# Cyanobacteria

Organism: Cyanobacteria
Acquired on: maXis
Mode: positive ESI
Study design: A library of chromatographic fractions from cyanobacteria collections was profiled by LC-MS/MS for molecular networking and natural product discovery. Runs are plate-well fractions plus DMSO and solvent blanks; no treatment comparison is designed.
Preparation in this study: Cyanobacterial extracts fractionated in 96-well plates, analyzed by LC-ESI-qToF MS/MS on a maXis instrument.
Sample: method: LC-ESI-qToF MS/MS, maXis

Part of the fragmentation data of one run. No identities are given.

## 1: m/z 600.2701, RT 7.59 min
ms2 <- data.frame(mz_array = c(112.1174, 123.0841, 131.0025, 157.1075, 159.1174, 159.9639, 172.1214, 173.0547, 203.0608, 209.0904, 230.1888, 233.0902, 256.1307, 280.2702, 294.2834, 314.1622, 345.2096, 347.8508, 366.3187, 370.7710, 373.2341, 373.2611, 377.7931, 394.2920, 401.3410, 414.7628, 416.3652, 417.2834, 431.2272, 467.3217, 597.3324, 597.3778, 597.4344, 597.7405, 598.3971, 598.4375),
  intensity_array = c(44, 46, 54, 49, 46, 43, 49, 56, 48, 45, 53, 44, 44, 50, 44, 45, 56, 51, 63, 50, 45, 100, 48, 45, 46, 47, 49, 56, 55, 61, 55, 49, 94, 44, 81, 52))

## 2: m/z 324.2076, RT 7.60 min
ms2 <- data.frame(mz_array = c(97.0336, 109.0455, 111.0810, 124.1145, 134.9795, 137.0574, 138.0743, 169.0261, 179.1415, 181.1152, 209.1969, 217.9442, 239.1416, 247.1533, 249.7348, 253.1933, 254.2832, 258.1187, 264.2639, 269.2144, 270.1883, 277.1814, 281.1438, 282.2792, 283.2821, 285.2730, 286.3079, 292.2651, 298.2636, 306.2937, 307.2278, 309.2962, 322.1593, 322.2665, 322.6667),
  intensity_array = c(6, 5, 4, 5, 5, 7, 5, 4, 5, 4, 5, 5, 5, 4, 5, 4, 10, 5, 7, 6, 4, 4, 5, 100, 10, 5, 4, 5, 5, 5, 5, 4, 4, 4, 4))

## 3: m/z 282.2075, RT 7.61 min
ms2 <- data.frame(mz_array = c(97.9808, 107.1133, 127.1532, 141.1308, 160.0427, 188.9978, 191.0249, 211.2455, 239.2586, 254.2864, 263.1110, 273.1764),
  intensity_array = c(32, 46, 40, 30, 100, 34, 36, 39, 46, 33, 48, 47))

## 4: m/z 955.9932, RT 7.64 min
ms2 <- data.frame(mz_array = c(152.0228, 207.1300, 216.1480, 252.1487, 261.1546, 273.1544, 274.1587, 282.1598, 394.2841, 394.7852, 395.2857, 395.7910, 396.2762, 396.7836, 403.2888, 403.7915, 404.2924, 414.7953, 415.3017, 415.7970, 581.4350, 581.9367, 582.4362, 582.9367, 583.4340, 583.9390, 768.5884, 769.0881, 769.5918, 770.0900, 770.5895, 771.0863),
  intensity_array = c(2, 1, 1, 1, 2, 9, 1, 7, 100, 39, 15, 3, 5, 2, 6, 4, 1, 2, 1, 1, 81, 59, 16, 7, 3, 3, 18, 9, 6, 3, 1, 1))

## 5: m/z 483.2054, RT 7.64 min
ms2 <- data.frame(mz_array = c(105.0745, 106.0757, 127.1486, 128.0133, 139.0349, 141.0694, 155.1778, 156.0418, 165.1344, 169.2125, 173.0443, 176.1154, 192.0246, 204.0197, 215.0543, 225.2615, 247.0688, 273.0974, 277.1375, 278.2550, 281.9819, 291.0120, 303.1188, 324.2163, 340.2436, 370.6792, 372.3054, 381.1464, 403.2650, 465.1390, 465.3365, 465.3665, 466.3154, 480.3018, 480.3820, 481.2576),
  intensity_array = c(73, 38, 44, 54, 62, 39, 39, 44, 42, 42, 46, 52, 45, 47, 39, 72, 40, 38, 50, 41, 47, 38, 38, 43, 43, 48, 47, 43, 46, 40, 84, 41, 100, 64, 43, 39))

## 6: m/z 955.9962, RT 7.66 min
ms2 <- data.frame(mz_array = c(216.1399, 252.1467, 273.1529, 282.1584, 291.1664, 394.2843, 394.3496, 394.7856, 395.2864, 395.7869, 396.2853, 396.7809, 403.2898, 403.7919, 404.2898, 414.7950, 581.4356, 581.9368, 582.4378, 582.9353, 583.4277, 583.9401, 585.3317, 768.5853, 769.0863, 769.5876, 770.0876, 770.5876),
  intensity_array = c(1, 1, 11, 7, 1, 100, 2, 51, 19, 3, 1, 2, 10, 3, 1, 2, 74, 52, 19, 7, 3, 1, 1, 17, 10, 8, 2, 1))

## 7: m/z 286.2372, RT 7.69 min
ms2 <- data.frame(mz_array = c(80.9381, 111.1145, 125.0134, 128.9877, 134.9794, 135.1227, 143.0164, 143.0806, 151.0362, 155.1778, 167.1400, 169.0307, 169.1962, 176.9840, 184.9568, 211.0341, 229.2084, 238.0409, 245.1487, 246.1409, 246.2498, 247.1437, 248.1332, 264.1551, 268.3015, 272.1804, 275.1498, 281.2203, 284.2954, 284.3290),
  intensity_array = c(53, 48, 49, 41, 39, 59, 97, 46, 39, 40, 41, 48, 33, 42, 64, 47, 42, 53, 39, 100, 53, 51, 47, 56, 79, 60, 41, 53, 39, 46))

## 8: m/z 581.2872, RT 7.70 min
ms2 <- data.frame(mz_array = c(128.0155, 152.0235, 152.0506, 161.0284, 163.1134, 170.0309, 175.1607, 177.1218, 184.9732, 189.1400, 207.1351, 216.1372, 225.1390, 228.1398, 273.1525, 327.6833, 338.2827, 340.2142, 354.1104, 394.2809, 394.7846, 395.2829, 395.7206, 464.3496, 516.4583, 528.4424, 542.4003, 543.4365, 544.4261, 546.4496, 561.4307, 569.3111, 578.3165, 578.4084, 579.3479, 579.3798),
  intensity_array = c(21, 47, 19, 45, 17, 57, 18, 20, 18, 18, 31, 57, 19, 18, 60, 17, 17, 26, 17, 100, 80, 30, 19, 28, 17, 22, 25, 21, 21, 41, 26, 19, 25, 30, 22, 35))

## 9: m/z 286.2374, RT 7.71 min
ms2 <- data.frame(mz_array = c(107.0865, 110.9762, 113.1311, 121.0280, 124.9940, 142.0377, 151.0364, 171.0002, 174.9921, 189.0016, 202.0349, 214.2204, 215.1418, 216.1412, 225.1326, 226.2267, 227.0416, 234.1531, 244.1000, 246.1407, 249.0088, 255.1426, 263.1658, 267.2491, 271.1344, 284.2941, 284.3310),
  intensity_array = c(48, 62, 60, 64, 60, 73, 69, 87, 53, 65, 52, 56, 49, 75, 51, 53, 58, 62, 62, 79, 52, 83, 73, 48, 57, 91, 100))

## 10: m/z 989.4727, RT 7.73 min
ms2 <- data.frame(mz_array = c(159.1189, 166.9653, 167.1093, 175.0280, 202.1735, 215.0309, 216.1005, 246.1219, 271.1606, 313.2747, 355.1859, 368.1891, 385.2482, 397.2176, 397.2902, 487.3066, 494.2898, 525.2065, 531.2803, 542.2344, 542.7536, 548.6714, 592.7807, 597.3763, 610.2577, 615.4222, 616.1760, 616.4234, 617.4346, 618.4168, 631.3543, 799.5424, 832.9214, 852.9462, 985.5653, 985.6678),
  intensity_array = c(5, 6, 5, 5, 5, 5, 5, 5, 5, 5, 5, 5, 5, 5, 9, 5, 5, 5, 5, 5, 5, 5, 5, 5, 5, 100, 5, 45, 11, 6, 5, 5, 6, 5, 6, 5))

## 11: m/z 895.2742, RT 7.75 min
ms2 <- data.frame(mz_array = c(93.0874, 186.9615, 266.1506, 301.0869, 309.2260, 315.1011, 321.1705, 423.2699, 477.2553, 483.3249, 497.3091, 499.2406, 506.2313, 527.2547, 535.2759, 613.3591, 625.3558, 626.3566, 627.3708, 631.3125, 665.3873, 666.4018, 737.4031, 765.4050, 795.4296, 807.4290, 822.4886, 847.4683, 861.5517, 891.4855, 891.5754, 892.3719, 892.5021, 892.8686, 893.4980, 893.6092),
  intensity_array = c(9, 27, 10, 11, 10, 11, 10, 10, 11, 16, 24, 10, 15, 10, 9, 12, 37, 24, 13, 13, 15, 9, 9, 10, 11, 10, 9, 11, 11, 13, 12, 11, 16, 11, 100, 24))

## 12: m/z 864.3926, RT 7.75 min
ms2 <- data.frame(mz_array = c(119.0884, 142.0661, 184.0441, 216.9669, 229.1242, 243.1795, 264.1545, 282.1523, 324.2305, 326.1180, 383.1497, 402.4660, 404.2245, 446.2784, 455.3243, 479.3077, 491.1932, 496.1231, 497.3031, 517.2850, 523.3246, 524.2558, 530.3403, 569.3281, 572.2888, 676.8523, 679.4279, 765.4507, 849.4799, 860.5916, 861.4902, 861.6039, 862.4173, 862.5055, 862.5959, 864.3970),
  intensity_array = c(34, 33, 37, 34, 38, 40, 34, 34, 37, 33, 42, 40, 35, 34, 58, 35, 34, 46, 34, 42, 35, 34, 35, 36, 35, 35, 35, 34, 35, 49, 100, 65, 42, 100, 36, 41))

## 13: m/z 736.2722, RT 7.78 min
ms2 <- data.frame(mz_array = c(95.0871, 123.0769, 129.0601, 176.0684, 177.0911, 200.9755, 211.1991, 280.1520, 281.1555, 293.2090, 301.2196, 319.3401, 355.7111, 362.7072, 363.1925, 364.2767, 373.2812, 423.2760, 504.7146, 543.2729, 551.2240, 590.4005, 591.4037, 592.4177, 609.4124, 628.1282, 667.4112, 702.2581, 702.5007, 717.2986, 725.3904, 732.5239, 733.4862, 734.2986, 734.4821, 734.5305),
  intensity_array = c(15, 15, 17, 73, 15, 17, 15, 86, 21, 14, 14, 19, 15, 15, 16, 29, 15, 27, 16, 15, 15, 100, 44, 24, 16, 15, 16, 15, 17, 15, 15, 16, 24, 24, 20, 22))

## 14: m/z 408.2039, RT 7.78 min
ms2 <- data.frame(mz_array = c(105.0717, 110.0974, 128.0448, 134.0655, 134.1000, 135.0778, 142.0851, 164.0417, 173.0076, 175.1106, 185.0408, 197.1767, 210.1333, 213.1615, 229.0609, 244.0751, 245.2049, 252.1995, 253.1964, 270.2043, 299.1543, 305.0446, 306.2344, 311.2415, 313.2176, 326.3014, 329.2051, 365.2585, 369.1902, 371.2846, 375.2973, 389.7216, 390.3268, 393.2732, 393.3578, 394.2881),
  intensity_array = c(42, 53, 46, 69, 40, 47, 47, 50, 44, 61, 40, 43, 40, 40, 40, 50, 44, 43, 88, 67, 45, 49, 45, 41, 65, 46, 46, 44, 42, 44, 51, 43, 42, 48, 100, 49))

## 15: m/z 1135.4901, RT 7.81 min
ms2 <- data.frame(mz_array = c(101.0597, 196.0745, 208.1391, 209.1566, 286.9560, 313.2705, 323.0779, 341.1766, 370.1697, 419.1840, 485.9985, 515.8494, 529.7358, 531.2620, 536.2549, 545.3204, 578.2917, 579.3865, 580.3909, 581.3913, 582.3896, 584.2698, 607.7288, 642.3019, 652.1130, 668.4091, 702.3585, 771.2595, 993.5418, 1003.3826, 1094.6388, 1116.5602, 1131.6119, 1132.6632, 1132.7936, 1133.6478),
  intensity_array = c(2, 2, 2, 2, 2, 3, 2, 2, 2, 2, 2, 2, 2, 2, 2, 2, 2, 100, 35, 8, 5, 2, 2, 2, 2, 2, 3, 2, 2, 2, 2, 2, 2, 2, 2, 2))

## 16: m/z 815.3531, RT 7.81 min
ms2 <- data.frame(mz_array = c(142.9356, 161.0960, 191.1047, 209.1624, 234.1579, 246.1376, 250.1437, 291.0935, 313.2797, 314.2751, 315.1966, 325.0553, 340.2032, 373.1981, 376.1898, 377.2055, 397.2882, 398.2177, 437.3025, 443.3403, 523.3202, 579.1630, 587.3330, 599.8269, 679.3837, 707.4622, 778.5051, 781.5341, 801.4702, 811.4331, 811.5240, 812.3875, 812.5305, 813.0154, 813.4710, 813.5469),
  intensity_array = c(22, 24, 22, 23, 24, 23, 23, 21, 32, 22, 32, 26, 23, 26, 23, 28, 26, 22, 33, 30, 23, 22, 27, 23, 25, 22, 23, 23, 25, 22, 33, 24, 37, 23, 41, 100))

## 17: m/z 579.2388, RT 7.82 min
ms2 <- data.frame(mz_array = c(177.1255, 252.2347, 291.2034, 363.2533, 375.2470, 380.2532, 389.7495, 393.2600, 394.2815, 394.7849, 395.2854, 397.3467, 417.2987, 418.3029, 419.3099, 445.3239, 446.3400, 463.3376, 464.3398, 517.3844, 518.3913, 535.3956, 542.4187, 543.4232, 558.4489, 560.4344, 561.3083, 561.3668, 561.4372, 563.3959, 576.8354, 577.3091, 577.3386, 577.3848, 577.4142, 579.2465),
  intensity_array = c(12, 9, 10, 15, 37, 10, 9, 12, 31, 13, 9, 9, 18, 9, 21, 21, 9, 31, 21, 100, 35, 36, 11, 9, 8, 16, 8, 14, 10, 8, 10, 9, 14, 12, 9, 10))

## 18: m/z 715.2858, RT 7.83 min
ms2 <- data.frame(mz_array = c(158.1944, 177.1362, 187.0848, 189.1646, 215.1476, 243.1122, 245.1198, 253.1362, 253.8808, 254.1142, 279.1133, 292.0414, 334.2102, 338.1435, 344.2480, 369.3030, 373.1082, 383.2393, 413.3374, 417.2996, 433.3373, 447.2280, 448.2297, 448.2724, 449.2366, 575.6530, 579.3979, 580.3970, 584.4764, 625.8062, 666.3510, 681.4600, 711.3410, 712.4174, 713.4112, 713.4551),
  intensity_array = c(4, 5, 5, 4, 5, 4, 4, 4, 6, 5, 5, 4, 4, 4, 5, 14, 5, 5, 5, 5, 4, 100, 27, 6, 10, 4, 5, 4, 4, 4, 5, 5, 4, 5, 9, 7))

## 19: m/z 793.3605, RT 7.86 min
ms2 <- data.frame(mz_array = c(147.0786, 161.1438, 179.1079, 181.1257, 197.1179, 223.0768, 289.1713, 317.1743, 320.1013, 365.2773, 370.3014, 375.2944, 380.7848, 423.3128, 439.0391, 469.2721, 489.2278, 530.1979, 564.4871, 606.7963, 613.3660, 617.8907, 655.4095, 671.5317, 685.9266, 745.5245, 747.4294, 775.4695, 782.9915, 788.9330, 789.5494, 790.4310, 790.5545, 791.3495, 791.4254, 791.5207),
  intensity_array = c(45, 51, 70, 67, 42, 44, 53, 47, 43, 43, 50, 43, 43, 99, 48, 47, 44, 49, 44, 44, 52, 47, 47, 46, 53, 49, 53, 43, 45, 45, 97, 70, 88, 44, 60, 100))

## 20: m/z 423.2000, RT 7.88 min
ms2 <- data.frame(mz_array = c(143.0687, 145.1063, 148.1157, 157.0983, 158.1067, 159.0339, 162.1280, 164.1093, 165.1291, 173.0992, 176.0861, 183.0134, 189.0195, 207.1381, 217.1281, 228.0560, 238.1361, 260.1462, 298.0915, 308.2014, 309.9541, 329.2193, 334.2173, 340.2139, 343.1861, 345.2426, 352.6735, 353.2605, 363.2605, 380.2452, 380.3422, 384.2877, 394.2917, 420.2542, 420.3358, 421.2310),
  intensity_array = c(84, 78, 75, 72, 66, 67, 87, 90, 88, 63, 61, 64, 61, 61, 75, 72, 78, 64, 60, 75, 85, 81, 61, 63, 91, 66, 81, 61, 72, 67, 64, 82, 69, 61, 90, 100))

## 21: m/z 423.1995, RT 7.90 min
ms2 <- data.frame(mz_array = c(106.0611, 122.0779, 131.0409, 152.0660, 152.9259, 153.0391, 154.9675, 183.0086, 187.9183, 198.0641, 202.0009, 213.0462, 232.0650, 237.0226, 239.0670, 283.1841, 291.0424, 293.0757, 296.1596, 301.1245, 313.1403, 333.1266, 348.1299, 352.3673, 368.1823, 385.1694, 389.1861, 402.1616, 403.1762, 404.1725, 406.1214, 407.2070, 415.1096, 420.1450, 421.1008, 421.1443),
  intensity_array = c(41, 41, 45, 37, 37, 45, 43, 40, 49, 36, 41, 36, 39, 46, 42, 50, 36, 39, 37, 44, 50, 41, 45, 41, 36, 65, 41, 38, 36, 39, 61, 44, 46, 45, 40, 100))

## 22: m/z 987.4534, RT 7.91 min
ms2 <- data.frame(mz_array = c(115.0165, 137.0831, 141.0152, 177.0318, 187.0846, 215.0606, 233.0542, 285.0890, 335.0431, 352.0797, 356.0632, 370.1319, 379.0580, 397.1522, 398.1528, 405.0796, 411.2125, 420.1335, 471.0451, 500.2167, 554.1975, 584.1613, 613.1893, 614.1912, 615.1978, 616.0640, 616.7282, 618.0013, 618.2349, 655.1703, 657.5560, 678.6249, 692.6443, 984.1550, 985.1864, 985.2399),
  intensity_array = c(6, 7, 6, 7, 6, 8, 6, 8, 7, 6, 7, 7, 7, 77, 31, 6, 13, 7, 7, 7, 7, 7, 100, 35, 10, 7, 7, 6, 7, 6, 8, 7, 8, 6, 8, 7))

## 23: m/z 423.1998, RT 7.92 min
ms2 <- data.frame(mz_array = c(107.0136, 122.0199, 128.9789, 135.0214, 142.9070, 157.9487, 161.9767, 185.8269, 192.9002, 219.9077, 221.0360, 221.9064, 227.9748, 250.9542, 264.9824, 273.9854, 285.9575, 288.7293, 298.9693, 306.9362, 309.9442, 329.0074, 350.0002, 350.8791, 358.9175, 362.9879, 370.9599, 377.0421, 379.9951, 391.0211, 403.4954, 405.4827, 411.9414, 420.9396, 421.0118, 421.0509),
  intensity_array = c(60, 55, 67, 59, 55, 56, 56, 59, 63, 57, 56, 57, 55, 59, 60, 55, 59, 62, 56, 61, 56, 71, 55, 55, 59, 73, 57, 55, 100, 62, 57, 62, 62, 84, 88, 62))

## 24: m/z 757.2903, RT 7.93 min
ms2 <- data.frame(mz_array = c(136.9655, 231.0140, 249.0064, 249.0418, 276.9864, 277.9576, 277.9849, 285.0459, 350.9730, 351.9747, 368.9669, 386.9826, 387.9734, 390.9368, 408.9162, 512.8543, 561.0165, 562.0226, 579.0097, 587.0071, 605.0124, 606.0162, 636.4011, 646.9193, 701.0162, 738.9510, 740.9620, 741.9675, 742.9849, 743.9824, 745.0148, 753.8362, 753.8833, 753.9786, 754.9279, 754.9919),
  intensity_array = c(33, 17, 25, 21, 100, 20, 36, 23, 85, 27, 18, 42, 17, 27, 19, 15, 56, 25, 17, 28, 16, 16, 16, 28, 20, 17, 25, 25, 73, 22, 15, 18, 20, 19, 18, 16))

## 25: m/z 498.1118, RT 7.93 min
ms2 <- data.frame(mz_array = c(110.8985, 127.9733, 131.9897, 135.9662, 136.9653, 181.9505, 184.8303, 188.0027, 195.0446, 215.8326, 259.0192, 299.0140, 302.6748, 303.8977, 312.9916, 313.9672, 344.0248, 349.0370, 365.0855, 396.9478, 397.0092, 398.0235, 400.9330, 421.9949, 423.0070, 458.8884, 458.9420, 459.9459, 476.9316, 494.2283, 494.9880, 495.0214, 495.2188, 495.8881, 495.9519, 496.2148),
  intensity_array = c(45, 33, 31, 34, 34, 33, 30, 32, 30, 56, 33, 33, 31, 36, 31, 36, 31, 32, 39, 45, 49, 30, 34, 30, 36, 35, 54, 31, 31, 51, 39, 51, 100, 36, 34, 71))

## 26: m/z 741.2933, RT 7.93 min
ms2 <- data.frame(mz_array = c(128.9668, 132.8550, 137.9683, 165.0112, 167.9269, 185.9897, 186.8235, 196.9048, 196.9774, 196.9964, 212.8325, 228.9128, 276.9844, 280.0809, 313.0511, 351.9696, 366.0262, 378.9373, 423.9178, 446.9331, 457.0451, 471.0101, 471.9215, 488.9037, 534.8522, 561.0151, 652.9738, 666.9035, 706.9727, 724.9986, 736.9331, 736.9655, 737.9592, 738.8756, 738.9550, 739.0092),
  intensity_array = c(28, 28, 27, 35, 32, 27, 45, 26, 29, 26, 30, 30, 34, 30, 52, 47, 27, 27, 35, 28, 28, 27, 29, 32, 29, 28, 29, 32, 32, 37, 27, 62, 45, 37, 100, 35))

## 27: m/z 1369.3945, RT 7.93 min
ms2 <- data.frame(mz_array = c(107.9789, 108.9983, 158.9780, 296.9056, 301.3749, 336.9789, 340.9123, 373.0087, 429.9543, 459.4084, 495.9047, 541.8831, 552.9276, 604.6153, 626.6877, 651.5859, 671.0505, 697.8991, 716.9570, 754.4269, 760.9760, 761.9934, 766.8590, 770.8747, 790.8193, 795.7779, 814.9777, 815.7786, 906.3669, 956.7321, 975.8334, 1034.8589, 1056.9899, 1292.8149, 1364.7144, 1366.8328),
  intensity_array = c(55, 62, 56, 62, 54, 52, 100, 64, 56, 55, 68, 62, 54, 56, 54, 56, 61, 61, 54, 52, 63, 94, 64, 52, 58, 55, 54, 52, 60, 52, 52, 54, 55, 52, 52, 58))

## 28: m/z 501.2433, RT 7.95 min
ms2 <- data.frame(mz_array = c(71.0521, 79.0276, 105.0362, 129.0265, 133.0646, 134.0556, 137.0065, 138.0051, 152.9853, 153.0714, 158.9410, 163.0584, 170.9359, 172.0276, 217.0497, 226.8845, 259.0141, 292.0247, 304.1779, 307.0405, 311.1401, 317.0818, 333.0292, 346.1176, 372.0836, 377.1050, 387.1001, 410.1497, 411.0931, 459.1011, 460.1012, 461.0963, 467.1418, 469.2642, 498.0484, 499.1576),
  intensity_array = c(27, 23, 24, 24, 25, 28, 23, 22, 22, 26, 22, 27, 39, 25, 22, 25, 28, 23, 25, 25, 29, 22, 23, 22, 22, 24, 22, 25, 22, 100, 23, 22, 24, 25, 22, 27))

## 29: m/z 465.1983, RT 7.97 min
ms2 <- data.frame(mz_array = c(105.0699, 119.0855, 137.1338, 186.0930, 191.1463, 201.0013, 228.1497, 235.2427, 256.2076, 263.1631, 265.1554, 302.6690, 305.1773, 308.1848, 347.3581, 348.3268, 360.2185, 385.1123, 387.2318, 392.3590, 397.2911, 398.2916, 402.2234, 407.2116, 407.7941, 419.2145, 419.2801, 423.8136, 425.3062, 427.2002, 437.3158, 445.3594, 447.2972, 449.4209, 462.2876, 463.3036),
  intensity_array = c(19, 21, 20, 23, 20, 25, 25, 20, 22, 25, 25, 25, 23, 20, 20, 22, 24, 21, 20, 20, 100, 35, 26, 20, 22, 43, 37, 20, 20, 20, 28, 22, 26, 24, 20, 67))

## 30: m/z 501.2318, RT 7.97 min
ms2 <- data.frame(mz_array = c(134.0980, 137.1361, 144.9805, 146.0334, 157.1253, 161.1240, 170.1174, 170.9932, 173.0918, 187.1070, 198.1647, 199.1071, 199.1520, 201.1650, 223.2142, 235.1460, 262.0537, 273.2163, 275.1637, 287.1925, 297.2958, 317.7074, 323.2179, 336.1309, 393.3490, 402.2513, 444.2763, 453.3724, 459.2704, 460.2616, 461.2826, 479.7767, 483.3445, 498.3073, 498.3871, 499.3145),
  intensity_array = c(34, 34, 37, 45, 37, 46, 34, 79, 36, 42, 34, 35, 86, 35, 34, 35, 41, 58, 34, 41, 36, 35, 53, 46, 35, 49, 40, 37, 100, 45, 42, 46, 50, 35, 42, 52))

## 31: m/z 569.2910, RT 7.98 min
ms2 <- data.frame(mz_array = c(109.0686, 131.0848, 143.0929, 159.0845, 170.0862, 174.1012, 179.1045, 184.9573, 186.9600, 232.1498, 256.1376, 314.2792, 317.2638, 335.2012, 336.2399, 352.2501, 359.8787, 383.2479, 388.1291, 396.6831, 420.1958, 421.3469, 423.9079, 432.3115, 450.3875, 455.1852, 458.7798, 493.2605, 527.2800, 530.8411, 533.9083, 550.3632, 554.3271, 554.4630, 566.4837, 567.2581),
  intensity_array = c(53, 93, 60, 52, 51, 51, 57, 64, 62, 61, 63, 51, 53, 55, 49, 52, 58, 67, 54, 73, 49, 49, 65, 65, 53, 51, 52, 52, 82, 51, 52, 60, 51, 53, 81, 100))

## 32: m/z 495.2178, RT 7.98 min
ms2 <- data.frame(mz_array = c(94.0713, 99.0455, 144.0413, 145.1043, 150.9853, 165.0554, 175.1531, 176.1051, 188.0745, 198.0723, 200.9534, 231.0898, 243.2959, 261.1364, 303.0292, 311.0947, 315.1653, 327.1725, 343.1834, 347.3284, 386.2417, 393.2503, 394.2849, 395.7404, 400.3259, 415.2177, 425.8029, 431.2033, 444.7042, 468.3123, 475.3283, 476.3334, 477.3320, 487.1934, 492.3540, 492.4062),
  intensity_array = c(61, 97, 85, 80, 63, 66, 66, 63, 61, 62, 72, 62, 59, 73, 62, 62, 61, 62, 77, 72, 66, 61, 83, 70, 63, 62, 61, 79, 61, 63, 66, 83, 80, 82, 69, 100))

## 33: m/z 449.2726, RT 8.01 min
ms2 <- data.frame(mz_array = c(105.0687, 105.0841, 110.0224, 112.0817, 130.9981, 135.1253, 143.0000, 153.0398, 159.1145, 165.0911, 169.0754, 179.0857, 220.1268, 239.1499, 263.1628, 267.1387, 267.1648, 275.0480, 294.0994, 325.1776, 356.7895, 357.3121, 368.7319, 393.3131, 394.2925, 394.7747, 395.2849, 403.8170, 410.3616, 413.2166, 428.2534, 429.3371, 430.7154, 442.2899, 446.3137, 449.2768),
  intensity_array = c(82, 57, 72, 54, 64, 70, 57, 55, 54, 55, 60, 59, 57, 100, 64, 65, 65, 61, 63, 75, 64, 55, 54, 94, 61, 75, 60, 54, 66, 84, 63, 54, 70, 61, 61, 72))

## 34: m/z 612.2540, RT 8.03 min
ms2 <- data.frame(mz_array = c(105.0677, 144.0824, 159.1345, 173.1334, 176.1155, 186.9572, 202.1199, 203.0492, 213.9935, 282.2896, 285.2530, 289.1413, 307.2349, 316.1585, 349.2755, 373.0893, 376.2247, 395.1859, 405.0175, 411.3592, 421.2280, 441.7501, 446.3124, 463.1971, 469.7687, 470.1484, 550.2391, 592.2545, 592.4566, 593.2469, 593.3629, 609.2634, 609.9387, 610.2572, 610.3243, 610.4442),
  intensity_array = c(32, 33, 37, 33, 35, 58, 32, 34, 38, 32, 34, 33, 36, 34, 91, 35, 33, 32, 32, 34, 41, 32, 34, 32, 35, 36, 34, 100, 41, 42, 32, 72, 32, 32, 47, 43))

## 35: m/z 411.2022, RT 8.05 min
ms2 <- data.frame(mz_array = c(105.0708, 122.0680, 129.0693, 135.1184, 160.0773, 164.0954, 171.0763, 177.1205, 183.0810, 185.1358, 186.9599, 195.1201, 197.1378, 206.0230, 213.2199, 225.2463, 229.1847, 243.0909, 273.1511, 275.1701, 322.1739, 327.6692, 329.1622, 355.1303, 355.2763, 371.1624, 379.8852, 393.3561, 394.2841, 394.3616, 394.7885, 395.3689, 396.3523, 399.3030, 403.2854, 408.3624),
  intensity_array = c(32, 27, 29, 32, 30, 36, 28, 32, 27, 25, 31, 60, 31, 25, 29, 31, 29, 31, 84, 25, 32, 28, 42, 34, 28, 25, 29, 31, 69, 32, 27, 100, 35, 27, 28, 25))

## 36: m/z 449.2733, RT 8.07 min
ms2 <- data.frame(mz_array = c(95.0465, 105.0738, 106.0791, 114.1005, 122.0680, 144.0490, 158.0970, 159.0015, 164.1005, 175.1529, 198.1926, 204.0654, 210.0903, 227.1737, 241.2050, 278.1776, 285.1421, 293.0493, 294.0755, 315.1651, 326.0949, 330.3110, 344.1570, 345.3255, 348.1890, 350.2939, 372.2788, 379.6951, 381.2322, 393.3409, 394.7905, 403.3013, 411.3593, 419.2536, 447.2753, 449.2755),
  intensity_array = c(44, 81, 36, 46, 35, 46, 39, 37, 35, 37, 37, 45, 55, 35, 36, 38, 35, 38, 81, 49, 42, 38, 41, 77, 48, 42, 44, 41, 36, 36, 49, 44, 50, 39, 48, 100))

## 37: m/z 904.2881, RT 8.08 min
ms2 <- data.frame(mz_array = c(170.1140, 251.1237, 257.1383, 297.0862, 315.1015, 331.1545, 340.1081, 359.1404, 364.3354, 389.1750, 399.3507, 412.1677, 419.2496, 444.1965, 497.2324, 572.2899, 575.3577, 593.2759, 594.2765, 595.2623, 611.3035, 684.3549, 708.3404, 708.5113, 709.3401, 710.3383, 710.3519, 716.4203, 722.9387, 772.5317, 807.3689, 823.4421, 859.4571, 900.0872, 901.4688, 901.5607),
  intensity_array = c(13, 19, 12, 11, 14, 12, 11, 13, 12, 15, 12, 22, 11, 23, 13, 15, 13, 100, 49, 31, 14, 12, 100, 14, 66, 13, 16, 14, 12, 13, 11, 17, 18, 12, 17, 20))

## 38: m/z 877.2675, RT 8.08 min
ms2 <- data.frame(mz_array = c(116.0727, 128.1064, 149.0936, 156.1016, 182.0671, 182.1153, 186.9598, 213.1582, 216.0624, 239.7392, 243.1702, 264.1223, 312.2567, 313.2644, 331.1485, 359.1409, 397.3003, 439.3536, 440.3550, 444.1934, 445.1970, 497.3042, 498.2990, 524.4017, 527.3273, 555.3243, 569.3276, 571.2917, 640.3716, 665.3826, 719.4042, 767.4680, 789.4824, 873.5357, 875.5038, 875.5671),
  intensity_array = c(44, 31, 17, 31, 35, 24, 16, 18, 15, 16, 21, 22, 29, 31, 33, 76, 15, 83, 20, 100, 27, 25, 22, 16, 37, 17, 29, 59, 30, 16, 18, 15, 16, 25, 30, 23))

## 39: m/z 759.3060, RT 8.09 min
ms2 <- data.frame(mz_array = c(130.0614, 132.0548, 191.1131, 192.9082, 201.1125, 203.1086, 229.1457, 269.1559, 277.2670, 288.8370, 305.2109, 321.1888, 350.2195, 387.2570, 391.2098, 401.2140, 459.3124, 493.3233, 517.2656, 549.2996, 551.3051, 562.3627, 588.4314, 597.4020, 603.4260, 604.4208, 605.4376, 606.4358, 649.3901, 740.4814, 741.4993, 743.5123, 756.4762, 757.2375, 757.3716, 757.4850),
  intensity_array = c(6, 7, 6, 5, 13, 6, 9, 6, 6, 5, 8, 7, 7, 6, 7, 9, 6, 6, 6, 6, 5, 6, 6, 5, 10, 6, 15, 6, 7, 10, 30, 14, 7, 7, 8, 100))

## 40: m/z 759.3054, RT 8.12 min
ms2 <- data.frame(mz_array = c(201.1095, 251.1523, 277.1724, 305.2133, 349.2367, 391.2082, 394.3063, 499.3404, 517.3492, 540.3804, 561.3715, 561.4137, 579.4038, 597.4195, 601.4218, 603.4182, 604.4259, 605.4305, 606.4337, 636.6215, 648.3810, 649.3883, 679.3824, 716.5327, 723.5546, 741.4821, 742.5040, 743.5093, 744.5118, 755.4927, 756.4699, 756.5452, 757.3082, 757.3866, 757.4854, 757.6534),
  intensity_array = c(5, 4, 5, 10, 5, 9, 4, 6, 4, 5, 4, 4, 7, 4, 4, 12, 4, 10, 4, 4, 5, 7, 4, 4, 5, 10, 6, 6, 5, 6, 4, 4, 6, 4, 100, 10))
